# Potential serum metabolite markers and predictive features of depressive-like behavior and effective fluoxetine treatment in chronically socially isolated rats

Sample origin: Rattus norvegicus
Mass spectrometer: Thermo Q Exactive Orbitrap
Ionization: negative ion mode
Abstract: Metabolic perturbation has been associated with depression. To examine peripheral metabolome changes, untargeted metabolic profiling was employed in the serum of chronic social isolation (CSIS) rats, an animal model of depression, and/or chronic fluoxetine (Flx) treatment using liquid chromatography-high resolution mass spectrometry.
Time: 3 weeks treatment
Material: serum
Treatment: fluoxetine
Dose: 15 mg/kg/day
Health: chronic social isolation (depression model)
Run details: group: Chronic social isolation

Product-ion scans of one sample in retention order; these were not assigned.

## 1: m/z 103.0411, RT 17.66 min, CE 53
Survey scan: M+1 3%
strong (>30%): 103.0413 73.0298 59.0137 57.0344
medium (5-30%): 59.0205

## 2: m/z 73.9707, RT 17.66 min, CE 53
strong (>30%): 71.5103 50.5136

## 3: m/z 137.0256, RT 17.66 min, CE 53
strong (>30%): 93.0355
medium (5-30%): 110.8703 108.0567 99.9183

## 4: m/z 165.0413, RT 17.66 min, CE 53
strong (>30%): 138.7347 113.2386 103.4263 95.9387 95.6139 79.0681 68.5766 56.5855 52.5803

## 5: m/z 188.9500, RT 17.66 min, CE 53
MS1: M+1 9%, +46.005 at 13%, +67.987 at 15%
strong (>30%): 158.6445 149.7025 144.9603 129.2150 125.5983 97.7934 87.5680 71.3310 52.8651 52.6870

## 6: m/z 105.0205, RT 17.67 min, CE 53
strong (>30%): 90.3824 81.3202 56.9331 54.1566 51.2008

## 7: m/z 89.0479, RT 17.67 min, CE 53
strong (>30%): 87.0094 71.0139

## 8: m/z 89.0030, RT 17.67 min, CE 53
strong (>30%): 87.0093 71.0140

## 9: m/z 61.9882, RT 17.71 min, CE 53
strong (>30%): 61.9883

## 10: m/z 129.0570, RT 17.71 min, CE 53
strong (>30%): 109.0455 91.0330 84.9436
medium (5-30%): 74.9079

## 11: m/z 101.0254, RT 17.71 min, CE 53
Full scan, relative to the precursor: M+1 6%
strong (>30%): 73.0297 59.0138 58.9304 51.0100

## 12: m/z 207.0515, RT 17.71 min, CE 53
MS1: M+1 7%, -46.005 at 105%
strong (>30%): 165.3445 118.6560 81.5225 63.5484 63.2894 61.7567 57.0440 52.6135

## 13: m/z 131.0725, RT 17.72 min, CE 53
strong (>30%): 131.0726 127.9951 86.9410 85.0665 75.9250

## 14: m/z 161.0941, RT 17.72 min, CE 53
strong (>30%): 161.0946 88.0072 73.0296 60.0373 51.0673

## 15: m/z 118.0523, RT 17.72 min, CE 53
strong (>30%): 98.8090 81.3038 77.9226 74.0252 61.1226

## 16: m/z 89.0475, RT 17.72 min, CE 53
strong (>30%): 87.0093 71.0140
medium (5-30%): 72.9932

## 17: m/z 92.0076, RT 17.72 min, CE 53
strong (>30%): 84.7933 67.4975

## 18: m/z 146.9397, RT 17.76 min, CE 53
strong (>30%): 61.9882
medium (5-30%): 89.0253 87.9260
weak (<5%): 130.1436 102.9497 58.9588

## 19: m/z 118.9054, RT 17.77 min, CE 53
strong (>30%): 72.8397 70.2460 62.3482 60.2764 57.6205 57.2509 57.1389

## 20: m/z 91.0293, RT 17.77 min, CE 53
strong (>30%): 91.0295 52.6416
medium (5-30%): 66.2298

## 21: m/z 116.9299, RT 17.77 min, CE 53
strong (>30%): 116.9298 109.8853 99.9268 73.0297
medium (5-30%): 87.0172 78.0014 50.0201

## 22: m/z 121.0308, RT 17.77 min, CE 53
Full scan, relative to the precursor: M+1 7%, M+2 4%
strong (>30%): 121.0307
medium (5-30%): 116.6997 103.0602 93.0352 86.6709 72.5388 62.2979 58.2883 55.8443

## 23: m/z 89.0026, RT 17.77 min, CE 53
strong (>30%): 87.0094 71.0140
medium (5-30%): 72.9933

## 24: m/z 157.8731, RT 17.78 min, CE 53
strong (>30%): 153.7759 114.7070 57.9755
medium (5-30%): 57.6159

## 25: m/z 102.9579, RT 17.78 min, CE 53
strong (>30%): 73.0298 59.0137 57.0344
medium (5-30%): 76.0014

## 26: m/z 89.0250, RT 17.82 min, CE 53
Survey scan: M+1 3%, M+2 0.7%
strong (>30%): 89.0252
weak (<5%): 87.0094 71.0139

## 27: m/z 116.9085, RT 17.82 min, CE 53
strong (>30%): 110.8917 99.9267 73.0295 59.0138

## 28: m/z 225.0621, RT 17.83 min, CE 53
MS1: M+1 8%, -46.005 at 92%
strong (>30%): 218.9576 215.9291 91.9770 89.0253 84.9289 71.0417

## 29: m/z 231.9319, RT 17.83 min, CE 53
strong (>30%): 229.1981 113.9789 111.9455 77.0315

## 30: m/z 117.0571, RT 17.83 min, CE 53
strong (>30%): 102.8785 99.9270 78.0159 71.0502
